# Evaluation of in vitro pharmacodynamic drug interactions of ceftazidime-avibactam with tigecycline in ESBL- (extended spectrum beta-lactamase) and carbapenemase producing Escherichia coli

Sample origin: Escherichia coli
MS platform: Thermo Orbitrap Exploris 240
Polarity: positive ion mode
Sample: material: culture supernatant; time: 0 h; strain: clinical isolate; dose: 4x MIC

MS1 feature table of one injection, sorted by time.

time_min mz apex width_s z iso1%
7.16 150.058 8.2e6 11 - -
7.18 313.121 2.5e6 6 1 15
7.18 171.113 1.4e6 6 - -
7.18 279.121 1.3e6 7 1 24
7.18 230.092 1.3e6 13 - -
7.18 463.216 9.8e5 8 - -
7.18 356.145 9.2e5 7 - -
7.18 189.117 6.3e5 6 - -
7.20 513.281 4.0e6 9 1 25
7.20 143.118 3.6e6 6 1 11
7.20 523.239 1.8e6 5 1 41
7.20 71.068 1.2e6 12 - -
7.20 280.129 9.8e5 7 - -
7.20 321.168 8.3e5 6 - -
7.20 288.119 7.0e5 6 - -
7.20 591.247 6.1e5 6 - -
7.21 173.128 7.2e6 5 - -
7.21 280.131 1.9e6 5 - -
7.21 468.281 1.1e6 9 1 20
7.21 69.784 8.0e5 6 - -
7.21 301.115 7.9e5 5 - -
7.23 557.260 5.3e6 5 1 39
7.23 70.064 3.4e6 5 - -
7.23 220.131 1.8e6 8 - -
7.23 228.417 7.9e5 8 - -
7.24 568.297 1.1e6 8 1 31
7.24 345.129 9.9e5 5 - -
7.24 60.043 7.8e5 8 - -
7.24 660.323 7.3e5 6 1 42
7.26 607.307 6.9e5 5 - -
7.27 329.182 6.9e6 6 1 12
7.27 447.244 6.1e6 6 1 18
7.27 692.360 2.4e6 5 1 42
7.27 260.160 1.8e6 6 - -
7.27 146.081 9.6e5 8 - -
7.27 475.239 8.7e5 6 - -
7.27 538.286 6.5e5 4 - -
7.27 350.174 6.3e5 8 - -
7.29 471.255 2.8e6 12 1 24
7.29 189.126 2.5e6 5 - -
7.29 571.417 2.2e6 8 1 26
7.29 527.282 1.4e6 23 - -
7.29 360.154 8.0e5 6 - -
7.29 746.454 6.0e5 7 - -
7.30 357.213 1.3e6 27 1 29
7.30 305.113 1.2e6 6 - -
7.30 400.219 1.2e6 7 - -
7.30 285.101 1.1e6 9 - -
7.30 69.070 1.1e6 7 - -
7.30 276.134 9.5e5 5 - -
7.30 291.155 8.1e5 6 - -
7.32 272.197 5.1e6 6 1 15
7.32 214.127 4.7e6 27 1 4
7.32 626.350 3.6e6 7 1 35
7.32 452.190 2.5e6 7 1 15
7.32 251.114 1.9e6 7 - -
7.32 613.366 1.7e6 5 1 42
7.32 302.171 1.2e6 22 1 20
7.32 404.226 9.1e5 6 - -
7.32 795.470 8.4e5 4 1 56
7.32 358.208 7.4e5 7 - -
7.32 685.423 6.6e5 4 - -
7.33 338.171 4.1e6 6 1 15
7.33 303.202 1.1e6 6 - -
7.35 428.214 3.8e6 6 1 19
7.35 410.203 2.6e6 6 1 22
7.35 283.126 1.8e6 7 1 14
7.35 173.092 1.4e6 6 - -
7.35 225.123 1.2e6 9 - -
7.35 175.090 9.7e5 5 - -
7.35 385.219 8.9e5 5 - -
7.35 384.224 7.9e5 6 - -
7.35 127.086 6.5e5 7 - -
7.37 365.182 1.1e6 12 1 23
7.37 331.209 7.7e5 11 - -
7.37 353.182 6.4e5 9 - -
7.38 409.171 5.0e6 11 1 19
7.38 373.208 8.6e5 7 - -
7.40 197.128 3.2e6 7 1 18
7.40 330.059 2.8e6 5 - -
7.40 120.065 2.5e6 64 - -
7.40 74.060 1.0e6 28 - -
7.40 404.179 1.0e6 6 - -
7.40 594.312 9.6e5 5 1 33
7.40 461.260 9.5e5 9 1 22
7.40 642.333 7.2e5 5 - -
7.40 242.150 6.8e5 6 - -
7.40 345.185 6.6e5 6 - -
7.40 499.214 6.6e5 7 - -
7.40 347.171 6.2e5 4 - -
7.41 165.054 5.7e6 3 - -
7.41 387.139 1.5e6 5 - -
7.41 281.113 1.1e6 5 - -
7.41 475.239 1.0e6 5 1 21
7.41 612.334 1.0e6 23 1 26
7.41 500.355 8.6e5 6 1 24
7.41 334.197 6.4e5 5 - -
7.41 452.213 6.0e5 6 - -
7.41 456.256 5.9e5 6 - -
7.43 440.213 2.5e6 6 1 20
7.43 401.287 2.1e6 6 - -
7.43 371.229 2.0e6 6 1 17
7.43 526.323 1.9e6 10 1 29
7.43 332.181 7.6e5 8 - -
7.43 550.308 6.5e5 4 - -
7.44 460.312 5.0e6 5 1 18
7.44 312.153 2.4e6 4 - -
7.44 132.065 1.9e6 70 - -
7.44 299.100 1.7e6 5 - -
7.44 313.121 1.6e6 6 - -
7.44 502.286 1.3e6 4 - -
7.44 123.084 8.7e5 64 - -
7.44 454.302 7.6e5 20 1 24
7.44 570.324 5.9e5 6 - -
7.46 400.207 5.4e6 6 1 20
7.46 581.328 3.3e6 4 1 25
7.46 90.055 2.9e6 22 - -
7.46 509.211 2.2e6 4 1 20
7.46 489.302 1.7e6 4 - -
7.46 143.081 1.6e6 7 - -
7.46 376.127 1.4e6 3 - -
7.46 241.116 1.3e6 4 - -
7.46 219.139 1.2e6 6 - -
7.46 271.153 1.1e6 5 - -
7.46 221.138 1.1e6 6 - -
7.46 356.218 1.1e6 6 1 25
7.46 565.237 9.3e5 3 - -
7.46 425.179 8.2e5 3 - -
7.46 373.280 7.3e5 13 1 30
7.46 155.118 6.3e5 8 - -
7.46 438.174 6.1e5 4 - -
7.47 452.190 2.1e6 6 1 16
7.47 219.127 1.0e6 10 - -
7.47 351.077 9.4e5 5 - -
7.47 383.100 8.3e5 6 - -
7.47 219.128 7.1e5 6 - -
7.47 650.290 6.9e5 7 1 40
7.47 291.074 6.2e5 4 - -
7.49 295.045 6.4e6 5 1 10
7.49 513.172 5.2e6 4 - -
7.49 183.113 4.7e6 6 1 10
7.49 346.197 2.6e6 6 1 15
7.49 366.082 2.0e6 4 - -
7.49 622.164 1.9e6 3 - -
7.49 433.219 1.9e6 6 1 17
7.49 384.153 7.0e5 6 - -
7.49 293.163 6.9e5 5 - -
7.50 345.144 6.9e6 10 1 22
7.50 551.128 5.8e6 3 1 21
7.50 521.117 7.4e5 4 - -
7.52 136.075 6.3e6 11 1 9
7.52 188.101 2.9e6 11 - -
7.52 147.044 2.1e6 11 - -
7.52 123.044 1.9e6 10 - -
7.52 119.049 1.3e6 9 1 8
7.54 323.057 5.5e6 6 1 10
7.54 420.153 4.3e6 10 1 17
7.54 259.092 2.8e6 6 1 12
7.54 333.084 2.6e6 5 1 13
7.54 284.100 2.3e6 4 - -
7.54 555.133 2.0e6 5 1 20
7.54 440.166 1.8e6 6 1 20
7.54 62.060 1.1e6 8 - -
7.54 517.177 1.1e6 5 1 24
7.54 297.048 9.7e5 5 - -
7.54 210.064 9.5e5 4 - -
7.54 593.088 7.7e5 5 1 22
7.54 171.075 7.1e5 11 - -
7.55 335.004 5.3e6 6 1 10
7.55 382.137 4.8e6 5 1 17
7.55 372.960 1.7e6 5 1 12
7.55 458.108 1.1e6 6 1 23
7.55 371.040 9.1e5 6 - -
7.55 246.145 7.8e5 5 - -
7.55 322.056 6.3e5 4 - -
7.57 86.096 7.6e6 4 - -
7.57 420.093 9.8e5 6 - -
7.57 327.017 7.3e5 5 - -
7.57 182.085 7.0e5 14 - -
7.58 104.070 4.1e6 11 1 5
7.58 87.044 1.3e6 6 - -
7.58 329.030 9.0e5 6 - -
7.58 425.915 6.1e5 5 - -
7.60 122.924 1.1e6 6 - -
7.60 277.118 7.5e5 5 - -
7.60 379.007 6.2e5 6 - -
7.61 247.129 4.1e6 4 - -
7.61 337.056 2.0e6 4 - -
7.61 239.154 1.4e6 5 - -
7.61 445.221 1.2e6 7 1 22
7.61 473.227 9.0e5 5 1 29
7.63 435.271 7.5e6 7 1 22
7.63 407.265 5.9e6 7 1 27
7.63 281.101 3.8e6 5 1 7
7.63 292.117 2.5e6 4 - -
7.63 299.100 2.0e6 5 - -
7.63 400.201 1.2e6 4 - -
7.63 254.161 1.0e6 7 - -
7.63 146.081 9.3e5 4 - -
7.64 120.081 2.8e6 65 - -
